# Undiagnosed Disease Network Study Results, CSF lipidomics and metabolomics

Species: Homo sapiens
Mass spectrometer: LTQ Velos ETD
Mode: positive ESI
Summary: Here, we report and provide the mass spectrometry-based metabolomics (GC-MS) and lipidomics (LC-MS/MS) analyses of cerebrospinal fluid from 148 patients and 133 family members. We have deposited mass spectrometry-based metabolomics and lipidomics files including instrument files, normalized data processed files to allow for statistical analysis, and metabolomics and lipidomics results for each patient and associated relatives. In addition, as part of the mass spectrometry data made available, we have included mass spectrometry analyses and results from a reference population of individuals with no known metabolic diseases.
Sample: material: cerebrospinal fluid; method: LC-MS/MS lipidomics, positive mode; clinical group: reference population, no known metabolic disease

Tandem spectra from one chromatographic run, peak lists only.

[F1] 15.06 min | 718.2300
149.045: 19 | 237.080: 100 | 238.081: 25 | 239.076: 35
281.052: 36 | 285.011: 29 | 287.007: 16 | 299.061: 17
341.019: 41 | 342.019: 24 | 343.015: 44 | 355.071: 92
356.072: 51 | 357.068: 94 | 359.029: 33 | 360.028: 17
361.029: 29 | 431.090: 21

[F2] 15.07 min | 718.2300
297.092: 4 | 299.041: 5 | 355.046: 6 | 356.119: 3
357.129: 7 | 371.095: 8 | 372.100: 5 | 373.039: 9
429.062: 16 | 430.105: 13 | 431.092: 33 | 445.115: 12
446.082: 9 | 447.072: 23 | 653.098: 11 | 667.244: 4
669.009: 100 | 683.120: 40

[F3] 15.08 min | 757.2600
411.208: 44 | 437.268: 27 | 439.242: 32 | 444.241: 29
521.558: 30 | 603.352: 34 | 627.443: 29 | 668.968: 34
672.325: 72 | 672.942: 64 | 674.201: 32 | 683.300: 28
697.375: 46 | 699.477: 100 | 714.141: 27 | 720.561: 31
726.965: 39 | 739.400: 96

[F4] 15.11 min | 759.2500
355.171: 27 | 427.262: 23 | 430.101: 25 | 446.023: 25
525.257: 23 | 585.346: 27 | 643.281: 30 | 646.522: 22
671.580: 23 | 674.231: 38 | 689.376: 23 | 699.064: 22
700.410: 100 | 717.190: 27 | 721.326: 32 | 730.063: 45
741.699: 86 | 742.461: 25

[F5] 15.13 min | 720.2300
357.080: 10 | 359.147: 4 | 372.123: 6 | 373.177: 11
429.043: 6 | 430.177: 6 | 431.075: 27 | 432.081: 19
433.086: 21 | 446.192: 6 | 447.157: 14 | 448.150: 11
449.087: 17 | 523.179: 6 | 655.099: 10 | 670.099: 16
671.175: 100 | 685.231: 48

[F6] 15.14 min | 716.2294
147.066: 3 | 149.045: 11 | 163.061: 3 | 207.032: 3
221.084: 5 | 223.064: 11 | 225.043: 9 | 237.080: 63
266.999: 15 | 281.052: 24 | 285.010: 23 | 297.084: 3
299.062: 14 | 341.018: 52 | 355.070: 100 | 359.029: 30
371.102: 6 | 429.089: 14

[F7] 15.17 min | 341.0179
209.078: 1 | 324.987: 18 | 326.967: 1 | 341.018: 100

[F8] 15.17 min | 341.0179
113.116: 10 | 137.084: 8 | 155.195: 8 | 183.095: 8
193.191: 8 | 209.038: 31 | 253.227: 26 | 267.297: 16
281.052: 28 | 281.854: 8 | 283.123: 20 | 284.133: 8
285.333: 8 | 295.240: 12 | 299.176: 8 | 323.251: 88
325.019: 100 | 326.055: 85

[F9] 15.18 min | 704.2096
147.066: 2 | 149.045: 6 | 207.033: 5 | 223.064: 32
225.044: 12 | 266.999: 16 | 281.052: 31 | 285.010: 25
297.083: 3 | 299.062: 20 | 339.039: 1 | 341.018: 28
355.070: 100 | 359.029: 16 | 371.101: 5 | 429.089: 8

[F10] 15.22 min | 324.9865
309.962: 1 | 324.987: 100

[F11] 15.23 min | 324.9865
114.084: 11 | 123.157: 16 | 137.164: 14 | 167.131: 13
181.208: 9 | 209.181: 11 | 211.243: 7 | 225.230: 6
237.245: 16 | 251.210: 20 | 265.242: 43 | 267.231: 30
279.270: 24 | 281.175: 11 | 289.255: 17 | 293.265: 12
306.177: 14 | 307.204: 100

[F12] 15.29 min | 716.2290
149.045: 9 | 184.075: 5 | 221.084: 4 | 223.063: 10
225.044: 9 | 237.080: 61 | 267.002: 11 | 281.051: 20
285.010: 24 | 299.060: 9 | 311.097: 6 | 341.018: 37
355.070: 100 | 359.029: 31 | 371.101: 7 | 400.978: 6
429.087: 15 | 604.469: 4

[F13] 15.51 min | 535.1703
237.213: 7 | 328.933: 7 | 405.271: 9 | 407.283: 8
415.407: 11 | 417.333: 9 | 461.229: 12 | 475.044: 24
476.793: 15 | 477.437: 25 | 489.306: 8 | 490.508: 7
491.268: 12 | 499.210: 17 | 516.677: 23 | 517.327: 100
518.250: 30 | 527.145: 22

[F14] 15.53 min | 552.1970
267.130: 10 | 282.254: 15 | 419.350: 12 | 438.212: 10
467.027: 31 | 470.193: 60 | 491.659: 11 | 492.467: 22
493.226: 15 | 494.245: 28 | 495.185: 27 | 496.334: 93
515.534: 12 | 517.383: 13 | 533.429: 28 | 534.236: 57
535.317: 100 | 543.293: 14

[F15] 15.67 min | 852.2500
281.008: 6 | 355.021: 17 | 356.056: 9 | 357.156: 14
371.102: 9 | 372.154: 4 | 373.070: 7 | 429.173: 5
430.103: 4 | 445.137: 5 | 446.067: 4 | 447.109: 8
503.185: 4 | 505.128: 8 | 521.243: 4 | 579.206: 8
815.381: 3 | 817.082: 100

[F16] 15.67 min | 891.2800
603.977: 34 | 609.442: 29 | 622.543: 22 | 631.574: 67
633.318: 65 | 634.032: 21 | 649.550: 23 | 663.316: 28
733.379: 24 | 773.351: 28 | 778.951: 47 | 806.011: 60
808.509: 50 | 811.229: 30 | 831.246: 100 | 847.368: 33
857.059: 26 | 873.328: 55

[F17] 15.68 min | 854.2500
283.066: 4 | 355.126: 11 | 356.143: 9 | 357.172: 19
358.150: 7 | 359.047: 5 | 371.198: 5 | 372.147: 4
373.125: 7 | 431.061: 9 | 432.206: 5 | 447.251: 4
505.158: 5 | 579.193: 4 | 581.173: 4 | 803.079: 4
817.508: 8 | 819.128: 100

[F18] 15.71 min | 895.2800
449.115: 47 | 471.104: 35 | 525.149: 44 | 549.221: 26
579.615: 29 | 607.604: 56 | 609.569: 45 | 621.443: 40
656.388: 48 | 694.419: 29 | 733.908: 35 | 814.881: 29
835.698: 32 | 836.767: 32 | 838.722: 33 | 858.510: 27
863.598: 31 | 877.471: 100

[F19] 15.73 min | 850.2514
93.866: 5 | 149.045: 9 | 221.083: 8 | 223.065: 11
266.998: 16 | 281.051: 25 | 285.010: 25 | 299.063: 19
341.019: 33 | 355.070: 100 | 359.027: 20 | 410.405: 5
429.079: 8 | 498.245: 6 | 596.171: 5 | 732.744: 5
744.908: 5 | 809.626: 6

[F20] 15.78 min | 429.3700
149.118: 4 | 163.130: 20 | 165.091: 100 | 175.115: 7
177.072: 5 | 191.118: 6 | 201.183: 4 | 205.128: 20
219.120: 9 | 233.140: 5 | 261.196: 4 | 289.234: 4
303.200: 4 | 317.285: 4 | 341.024: 24 | 359.135: 5
401.376: 20 | 411.376: 24

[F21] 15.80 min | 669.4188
279.154: 3 | 291.073: 3 | 363.091: 3 | 371.312: 4
379.270: 3 | 539.155: 3 | 571.429: 3 | 575.225: 3
584.386: 4 | 606.454: 7 | 609.418: 11 | 610.295: 3
611.323: 13 | 625.789: 3 | 633.229: 4 | 650.851: 10
651.518: 6 | 669.422: 100

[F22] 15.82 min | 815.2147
645.448: 7 | 676.287: 6 | 685.748: 7 | 695.389: 7
697.627: 100 | 699.651: 11 | 730.299: 11 | 752.536: 7
754.467: 14 | 755.600: 39 | 756.522: 13 | 757.403: 23
758.934: 7 | 778.838: 7 | 779.623: 12 | 783.649: 12
796.637: 20 | 797.577: 27

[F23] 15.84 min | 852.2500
281.101: 5 | 355.168: 32 | 356.134: 7 | 357.054: 19
371.102: 8 | 372.160: 5 | 373.153: 5 | 429.162: 9
431.197: 7 | 445.087: 8 | 447.153: 4 | 503.033: 4
504.553: 6 | 505.298: 8 | 519.227: 4 | 579.093: 9
816.385: 19 | 817.239: 100

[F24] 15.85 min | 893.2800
355.205: 12 | 356.339: 16 | 359.046: 17 | 457.401: 14
529.505: 12 | 607.507: 17 | 612.658: 12 | 615.419: 29
697.697: 100 | 703.403: 15 | 735.356: 13 | 808.508: 24
831.137: 15 | 834.687: 12 | 835.540: 29 | 837.492: 28
856.639: 12 | 875.582: 32

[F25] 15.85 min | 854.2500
343.048: 8 | 355.118: 10 | 356.035: 10 | 357.096: 20
358.194: 14 | 372.125: 10 | 373.138: 11 | 431.119: 5
447.125: 11 | 448.310: 11 | 505.072: 11 | 522.237: 5
579.111: 5 | 794.220: 5 | 817.329: 9 | 818.505: 29
819.159: 100 | 837.585: 7

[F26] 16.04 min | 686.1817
149.045: 2 | 207.033: 7 | 209.012: 2 | 223.064: 60
225.043: 17 | 266.999: 10 | 281.051: 60 | 285.010: 16
297.083: 6 | 299.062: 34 | 341.018: 15 | 355.070: 100
359.029: 9 | 371.102: 4 | 373.082: 1 | 429.089: 18
668.441: 1

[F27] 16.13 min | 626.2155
149.044: 5 | 167.058: 5 | 203.775: 4 | 207.033: 6
223.064: 32 | 225.043: 6 | 267.000: 11 | 281.053: 25
285.010: 17 | 299.062: 11 | 326.847: 5 | 341.018: 19
355.070: 100 | 359.030: 8 | 371.104: 5 | 400.658: 5
429.093: 7 | 450.266: 5

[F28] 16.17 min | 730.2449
147.066: 4 | 149.045: 9 | 184.074: 2 | 207.033: 5
221.084: 7 | 223.064: 14 | 225.043: 10 | 251.095: 6
266.999: 13 | 281.051: 25 | 285.010: 22 | 299.062: 16
341.018: 58 | 355.070: 100 | 359.029: 36 | 371.101: 5
415.036: 2 | 429.089: 19

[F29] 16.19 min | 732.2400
149.045: 24 | 223.064: 23 | 225.045: 13 | 266.999: 20
281.051: 30 | 283.048: 17 | 285.009: 28 | 299.061: 17
341.018: 46 | 342.019: 30 | 343.016: 45 | 355.070: 94
356.071: 55 | 357.068: 100 | 359.028: 31 | 360.029: 17
361.026: 30 | 431.088: 26

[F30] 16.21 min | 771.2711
281.022: 15 | 519.614: 15 | 609.170: 15 | 641.392: 44
683.224: 28 | 686.242: 29 | 711.273: 82 | 712.500: 30
713.614: 25 | 723.607: 15 | 727.431: 33 | 728.522: 14
733.506: 16 | 735.220: 35 | 739.636: 30 | 741.428: 27
752.398: 26 | 753.344: 100

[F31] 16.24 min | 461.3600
85.101: 36 | 99.100: 46 | 141.172: 85 | 149.109: 5
155.115: 51 | 167.114: 3 | 289.090: 100 | 301.296: 1
303.123: 86 | 307.179: 39 | 321.232: 26 | 443.294: 2

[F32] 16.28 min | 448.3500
141.158: 24 | 142.164: 12 | 149.099: 3 | 150.075: 1
289.263: 16 | 290.165: 27 | 307.193: 4 | 308.217: 7
343.115: 1 | 344.144: 2 | 431.211: 8 | 432.108: 100
432.946: 1

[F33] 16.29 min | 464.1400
102.009: 3 | 147.065: 8 | 149.045: 21 | 151.042: 10
223.063: 4 | 302.806: 4 | 341.020: 15 | 342.019: 16
343.016: 100 | 359.029: 10 | 360.030: 5 | 361.026: 67
395.839: 3 | 431.086: 31

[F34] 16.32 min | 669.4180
397.384: 3 | 425.289: 4 | 443.495: 3 | 465.134: 3
477.357: 3 | 507.015: 5 | 517.887: 5 | 553.419: 5
555.513: 6 | 590.572: 3 | 609.326: 13 | 611.533: 100
623.432: 5 | 625.255: 6 | 633.759: 3 | 637.652: 3
647.710: 3 | 651.603: 11

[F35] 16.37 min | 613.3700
444.181: 7 | 445.184: 10 | 499.241: 4 | 500.243: 45
501.247: 100 | 556.307: 5 | 557.309: 26 | 613.374: 2

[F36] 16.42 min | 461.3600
83.057: 10 | 85.096: 43 | 97.132: 2 | 99.099: 48
113.086: 11 | 141.137: 79 | 149.028: 7 | 155.124: 71
167.089: 1 | 289.093: 100 | 297.223: 1 | 300.090: 1
303.136: 75 | 307.159: 35 | 321.223: 24 | 362.257: 1
404.977: 1 | 426.232: 1

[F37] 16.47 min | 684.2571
149.045: 5 | 184.073: 6 | 221.085: 12 | 223.064: 12
225.043: 4 | 239.094: 3 | 266.999: 12 | 281.051: 23
285.010: 19 | 299.061: 11 | 341.018: 17 | 355.070: 100
359.029: 8 | 371.101: 3 | 400.984: 5 | 415.037: 4
429.088: 5 | 555.297: 2

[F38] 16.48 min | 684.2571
223.063: 4 | 355.058: 36 | 371.092: 16 | 429.161: 2
445.157: 10 | 577.067: 5 | 591.999: 6 | 593.131: 100
593.904: 1 | 611.409: 1 | 667.539: 2

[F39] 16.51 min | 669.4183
237.118: 9 | 440.974: 9 | 453.072: 8 | 481.383: 12
508.985: 8 | 539.448: 8 | 551.713: 12 | 567.785: 10
583.452: 9 | 584.363: 9 | 609.544: 9 | 610.684: 19
611.431: 100 | 612.491: 10 | 620.300: 7 | 637.609: 8
651.309: 15 | 652.435: 23

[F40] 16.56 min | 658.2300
163.061: 7 | 164.060: 1 | 165.057: 1 | 181.071: 1
237.080: 100 | 238.080: 32 | 239.076: 42 | 311.099: 5
312.099: 2 | 313.096: 4

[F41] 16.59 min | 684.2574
149.045: 7 | 210.907: 4 | 221.085: 13 | 223.064: 10
246.844: 4 | 266.999: 16 | 281.051: 20 | 285.010: 23
299.062: 10 | 316.159: 4 | 341.017: 18 | 355.070: 100
359.031: 10 | 400.985: 7 | 429.085: 8 | 554.907: 4
585.663: 4 | 605.362: 4

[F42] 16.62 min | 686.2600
355.020: 14 | 356.067: 11 | 357.036: 21 | 371.218: 10
373.165: 11 | 429.166: 4 | 446.240: 5 | 447.262: 7
579.184: 4 | 593.630: 12 | 594.539: 18 | 595.181: 100
609.399: 5 | 626.169: 4 | 628.624: 4 | 667.728: 4
668.639: 8 | 669.548: 17

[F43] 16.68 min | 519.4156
311.299: 9 | 385.049: 9 | 403.185: 17 | 431.250: 20
443.311: 9 | 445.465: 8 | 457.198: 10 | 459.290: 34
460.093: 11 | 461.172: 41 | 462.023: 10 | 475.034: 11
477.397: 9 | 483.333: 17 | 501.353: 100 | 502.239: 17
503.266: 10 | 510.785: 13

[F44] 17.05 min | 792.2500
281.167: 6 | 355.081: 5 | 357.077: 6 | 373.139: 9
429.120: 11 | 430.098: 9 | 431.122: 16 | 445.166: 6
447.179: 11 | 503.097: 16 | 504.166: 17 | 505.118: 38
520.296: 5 | 521.178: 10 | 727.184: 6 | 742.392: 23
743.220: 100 | 757.280: 31

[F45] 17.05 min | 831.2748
184.080: 11 | 295.144: 7 | 506.939: 4 | 511.302: 4
521.184: 6 | 536.423: 5 | 647.505: 4 | 688.401: 7
701.150: 5 | 711.533: 100 | 730.815: 4 | 743.120: 7
745.963: 9 | 771.260: 20 | 772.875: 11 | 789.200: 5
812.940: 5 | 813.660: 7

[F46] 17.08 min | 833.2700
313.058: 31 | 367.448: 52 | 395.156: 48 | 421.513: 34
494.203: 36 | 503.302: 64 | 523.297: 62 | 537.399: 58
742.131: 31 | 743.703: 44 | 746.610: 64 | 748.555: 28
752.651: 42 | 761.381: 37 | 773.546: 65 | 775.627: 50
814.415: 35 | 815.898: 100

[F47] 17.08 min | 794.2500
283.011: 7 | 357.145: 9 | 371.393: 7 | 373.237: 9
430.231: 9 | 431.241: 14 | 432.156: 5 | 447.229: 8
504.089: 5 | 505.154: 21 | 506.147: 19 | 507.189: 26
521.193: 7 | 523.134: 8 | 743.382: 8 | 744.433: 18
745.245: 100 | 759.206: 41

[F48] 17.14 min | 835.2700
356.049: 96 | 533.172: 44 | 595.855: 43 | 623.737: 58
628.499: 47 | 650.334: 39 | 690.697: 79 | 703.482: 45
717.669: 37 | 734.547: 35 | 748.639: 45 | 750.617: 100
773.132: 45 | 775.586: 63 | 777.526: 60 | 788.739: 53
802.408: 44 | 816.859: 55

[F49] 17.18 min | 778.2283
146.982: 47 | 223.064: 19 | 225.047: 10 | 267.000: 14
281.050: 34 | 285.010: 20 | 299.062: 20 | 341.018: 36
353.188: 12 | 355.070: 100 | 359.029: 18 | 429.089: 9
573.487: 27 | 595.471: 63 | 640.475: 7 | 719.464: 17
721.430: 8 | 722.426: 8

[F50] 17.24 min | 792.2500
283.059: 9 | 355.174: 7 | 371.199: 6 | 373.221: 6
430.188: 7 | 431.172: 18 | 447.096: 13 | 503.077: 23
504.081: 11 | 505.085: 45 | 519.249: 10 | 521.283: 9
727.173: 6 | 741.157: 7 | 742.407: 34 | 743.215: 100
757.236: 30 | 760.799: 7

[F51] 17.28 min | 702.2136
184.073: 53 | 227.272: 6 | 463.415: 6 | 496.216: 5
503.423: 12 | 558.372: 5 | 579.152: 7 | 595.120: 100
608.545: 5 | 639.340: 8 | 641.540: 5 | 642.271: 7
649.726: 6 | 667.170: 54 | 667.795: 5 | 684.852: 33
685.632: 40 | 686.757: 8

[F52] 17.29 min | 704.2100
184.105: 100 | 184.975: 6 | 267.277: 7 | 371.276: 14
385.358: 9 | 426.195: 7 | 576.409: 8 | 596.259: 18
597.160: 55 | 646.542: 9 | 657.628: 6 | 669.171: 33
672.327: 7 | 680.496: 6 | 685.542: 14 | 686.844: 29
687.702: 26 | 695.025: 8

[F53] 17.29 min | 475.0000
85.108: 36 | 99.127: 66 | 141.125: 91 | 149.117: 12
155.191: 44 | 169.131: 44 | 289.224: 100 | 303.299: 76
307.199: 48 | 317.230: 74 | 335.200: 19 | 401.161: 14
417.134: 15 | 419.266: 21 | 457.280: 37 | 458.294: 17
459.096: 52 | 460.145: 23

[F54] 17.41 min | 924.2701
147.066: 4 | 149.045: 14 | 207.032: 3 | 221.084: 7
223.064: 13 | 225.044: 8 | 266.999: 19 | 281.052: 32
285.010: 29 | 299.062: 18 | 341.018: 47 | 355.070: 100
359.029: 30 | 371.100: 4 | 415.038: 4 | 429.090: 9
576.687: 2 | 726.662: 2

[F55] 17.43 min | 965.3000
591.395: 17 | 657.565: 20 | 684.207: 26 | 703.117: 24
718.640: 26 | 720.078: 20 | 740.608: 100 | 741.707: 43
742.553: 41 | 802.789: 24 | 871.467: 20 | 880.670: 39
882.725: 39 | 883.607: 35 | 905.677: 26 | 919.256: 22
930.866: 19 | 948.168: 48

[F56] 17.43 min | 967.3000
430.200: 19 | 538.494: 14 | 696.190: 19 | 740.570: 100
741.661: 93 | 777.504: 11 | 815.540: 19 | 825.564: 35
827.630: 22 | 850.519: 17 | 852.222: 11 | 877.491: 16
882.596: 19 | 885.429: 13 | 894.679: 15 | 903.683: 16
923.256: 15 | 928.609: 26

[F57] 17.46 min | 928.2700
149.044: 30 | 225.043: 20 | 266.998: 26 | 268.000: 21
268.995: 19 | 281.051: 41 | 283.050: 30 | 287.007: 26
341.019: 32 | 342.020: 21 | 343.015: 49 | 355.069: 86
356.071: 66 | 357.068: 100 | 358.068: 24 | 359.032: 22
360.025: 18 | 375.844: 20

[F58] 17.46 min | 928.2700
355.122: 10 | 356.092: 6 | 357.155: 14 | 358.211: 4
359.139: 4 | 371.145: 4 | 372.359: 4 | 373.159: 7
429.135: 14 | 430.113: 12 | 431.133: 21 | 432.174: 12
433.098: 8 | 446.184: 4 | 447.238: 6 | 448.132: 7
891.682: 9 | 893.140: 100

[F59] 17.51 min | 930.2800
357.165: 1 | 431.152: 1 | 432.155: 1 | 433.158: 1
895.080: 5 | 930.276: 100

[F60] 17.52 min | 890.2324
386.171: 7 | 429.030: 17 | 430.238: 12 | 557.107: 5
639.356: 9 | 774.787: 6 | 775.774: 6 | 785.933: 6
804.741: 100 | 805.660: 78 | 814.004: 12 | 814.621: 5
829.554: 9 | 830.559: 24 | 831.706: 8 | 835.443: 8
855.012: 8 | 872.794: 7
